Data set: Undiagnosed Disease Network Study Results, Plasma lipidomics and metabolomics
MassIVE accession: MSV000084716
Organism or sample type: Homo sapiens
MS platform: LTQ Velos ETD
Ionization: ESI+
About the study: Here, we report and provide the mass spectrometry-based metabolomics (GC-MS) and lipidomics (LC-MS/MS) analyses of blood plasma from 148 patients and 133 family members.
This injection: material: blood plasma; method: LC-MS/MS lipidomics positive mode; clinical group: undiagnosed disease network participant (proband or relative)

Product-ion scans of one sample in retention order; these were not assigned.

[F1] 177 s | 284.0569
- 89.103 / 12
- 132.972 / 27
- 205.028 / 100
- 213.198 / 11
- 220.191 / 31
- 225.249 / 10
- 241.115 / 17
- 265.278 / 28
- 266.245 / 42
- 267.206 / 31

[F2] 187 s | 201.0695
- 114.017 / 55
- 129.107 / 19
- 132.080 / 82
- 143.090 / 11
- 147.043 / 18
- 155.093 / 16
- 158.171 / 37
- 159.191 / 44
- 159.990 / 44
- 183.071 / 100

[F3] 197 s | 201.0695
- 112.965 / 18
- 123.166 / 8
- 141.016 / 11
- 142.054 / 13
- 154.915 / 40
- 158.111 / 19
- 160.083 / 100
- 166.013 / 14
- 173.198 / 8
- 183.153 / 77

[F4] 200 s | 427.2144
- 129.068 / 4
- 207.059 / 100
- 207.974 / 6
- 269.225 / 12
- 287.229 / 4
- 367.216 / 3
- 369.411 / 3
- 395.309 / 5
- 409.345 / 19
- 410.258 / 6

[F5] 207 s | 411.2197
- 191.048 / 100
- 192.118 / 10
- 239.151 / 3
- 285.257 / 3
- 324.172 / 3
- 351.194 / 14
- 369.096 / 5
- 375.313 / 6
- 393.323 / 19
- 394.161 / 4

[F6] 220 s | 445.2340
- 271.240 / 22
- 349.269 / 4
- 385.226 / 10
- 399.388 / 13
- 401.031 / 6
- 409.258 / 25
- 427.214 / 100
- 428.983 / 74
- 433.879 / 6
- 436.838 / 15

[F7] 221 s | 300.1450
- 114.098 / 5
- 185.124 / 6
- 200.056 / 12
- 213.178 / 18
- 226.117 / 5
- 241.089 / 8
- 243.275 / 10
- 253.949 / 5
- 282.118 / 81
- 283.132 / 100

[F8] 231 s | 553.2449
- 407.251 / 3
- 432.738 / 3
- 455.265 / 7
- 459.244 / 3
- 477.380 / 3
- 491.121 / 3
- 493.071 / 16
- 495.135 / 100
- 535.369 / 25
- 546.313 / 3

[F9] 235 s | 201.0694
- 113.062 / 56
- 114.024 / 29
- 141.003 / 27
- 141.923 / 51
- 145.099 / 55
- 158.038 / 28
- 158.944 / 88
- 160.024 / 69
- 165.123 / 30
- 183.114 / 100

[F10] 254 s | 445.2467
- 267.230 / 6
- 333.136 / 5
- 357.211 / 6
- 385.082 / 13
- 387.057 / 7
- 399.304 / 11
- 409.295 / 28
- 427.250 / 100
- 429.015 / 80
- 436.775 / 8

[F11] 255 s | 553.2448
- 104.965 / 6
- 195.042 / 16
- 220.889 / 6
- 289.229 / 6
- 369.180 / 9
- 432.108 / 6
- 439.128 / 46
- 493.062 / 13
- 495.191 / 100
- 519.496 / 6

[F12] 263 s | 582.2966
- 165.031 / 3
- 195.042 / 32
- 313.119 / 7
- 369.183 / 17
- 383.068 / 3
- 439.128 / 76
- 495.191 / 100

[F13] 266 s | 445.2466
- 283.232 / 6
- 313.254 / 7
- 385.097 / 9
- 399.268 / 16
- 409.306 / 29
- 426.318 / 9
- 427.362 / 100
- 428.259 / 12
- 429.100 / 75
- 436.802 / 16

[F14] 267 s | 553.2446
- 157.002 / 7
- 164.127 / 6
- 176.019 / 6
- 195.042 / 20
- 218.247 / 7
- 254.060 / 7
- 369.185 / 8
- 410.170 / 7
- 439.128 / 55
- 495.190 / 100

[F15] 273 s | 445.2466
- 116.838 / 21
- 284.142 / 16
- 284.166 / 18
- 341.019 / 57
- 392.015 / 20
- 409.311 / 63
- 427.319 / 100
- 445.244 / 39

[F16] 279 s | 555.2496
- 457.121 / 50
- 492.918 / 12
- 495.114 / 19
- 496.111 / 40
- 497.158 / 100
- 509.614 / 10
- 519.307 / 16
- 536.419 / 11
- 537.308 / 69
- 547.092 / 15

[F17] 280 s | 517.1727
- 312.281 / 7
- 361.233 / 7
- 387.156 / 7
- 456.980 / 15
- 459.265 / 10
- 472.959 / 11
- 481.255 / 11
- 498.768 / 14
- 499.426 / 33
- 517.178 / 100

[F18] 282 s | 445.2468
- 327.285 / 10
- 351.284 / 9
- 360.823 / 10
- 385.244 / 18
- 387.269 / 13
- 409.273 / 23
- 426.352 / 10
- 427.321 / 100
- 428.417 / 30
- 429.051 / 79

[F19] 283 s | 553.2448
- 492.918 / 13
- 494.116 / 4
- 495.114 / 100
- 534.749 / 13
- 535.352 / 8
- 536.320 / 4
- 541.310 / 2
- 543.818 / 3
- 546.945 / 3

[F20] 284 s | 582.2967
- 352.200 / 5
- 437.775 / 3
- 485.197 / 5
- 495.171 / 100
- 497.202 / 6
- 522.145 / 12
- 523.127 / 18
- 524.292 / 3
- 536.953 / 6
- 565.266 / 3

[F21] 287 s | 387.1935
- 175.016 / 11
- 231.078 / 7
- 275.068 / 8
- 331.131 / 100
- 387.194 / 14

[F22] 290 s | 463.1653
- 168.114 / 16
- 383.191 / 8
- 403.058 / 7
- 407.146 / 100
- 409.331 / 7
- 427.309 / 16
- 444.428 / 15
- 445.263 / 45
- 446.157 / 16
- 454.819 / 29

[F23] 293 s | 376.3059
- 89.075 / 6
- 133.040 / 6
- 151.022 / 100
- 191.221 / 5
- 316.163 / 3
- 317.109 / 4
- 341.305 / 91
- 358.155 / 10
- 359.195 / 25
- 368.015 / 4

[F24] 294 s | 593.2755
- 139.039 / 2
- 419.791 / 3
- 511.557 / 3
- 533.216 / 7
- 535.136 / 100
- 559.283 / 4
- 566.470 / 4
- 574.523 / 7
- 575.263 / 15
- 576.249 / 9

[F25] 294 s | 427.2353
- 124.144 / 14
- 207.113 / 100
- 209.030 / 11
- 213.999 / 12
- 283.019 / 13
- 328.834 / 31
- 331.091 / 11
- 358.655 / 11
- 408.724 / 11
- 409.310 / 23

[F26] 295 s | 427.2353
- 269.126 / 44
- 287.248 / 11
- 297.270 / 8
- 342.046 / 9
- 369.264 / 27
- 373.372 / 10
- 390.732 / 10
- 409.233 / 100
- 410.303 / 43
- 418.827 / 48

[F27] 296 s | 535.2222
- 181.026 / 12
- 231.078 / 3
- 337.023 / 4
- 355.034 / 8
- 369.183 / 9
- 393.086 / 12
- 411.097 / 100
- 449.149 / 25
- 467.160 / 93
- 535.222 / 13

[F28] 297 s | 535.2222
- 393.131 / 11
- 411.085 / 7
- 436.839 / 3
- 449.194 / 35
- 467.080 / 100
- 477.131 / 4
- 479.127 / 16
- 499.204 / 3
- 516.657 / 3
- 517.330 / 10

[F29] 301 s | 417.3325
- 319.202 / 10
- 357.122 / 12
- 358.038 / 10
- 359.222 / 9
- 371.298 / 14
- 373.044 / 10
- 381.221 / 11
- 389.324 / 12
- 399.229 / 100
- 400.143 / 20

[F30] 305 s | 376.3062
- 89.053 / 11
- 151.018 / 100
- 261.231 / 10
- 290.002 / 7
- 316.681 / 37
- 317.778 / 11
- 341.332 / 82
- 356.105 / 7
- 358.206 / 26
- 359.131 / 89
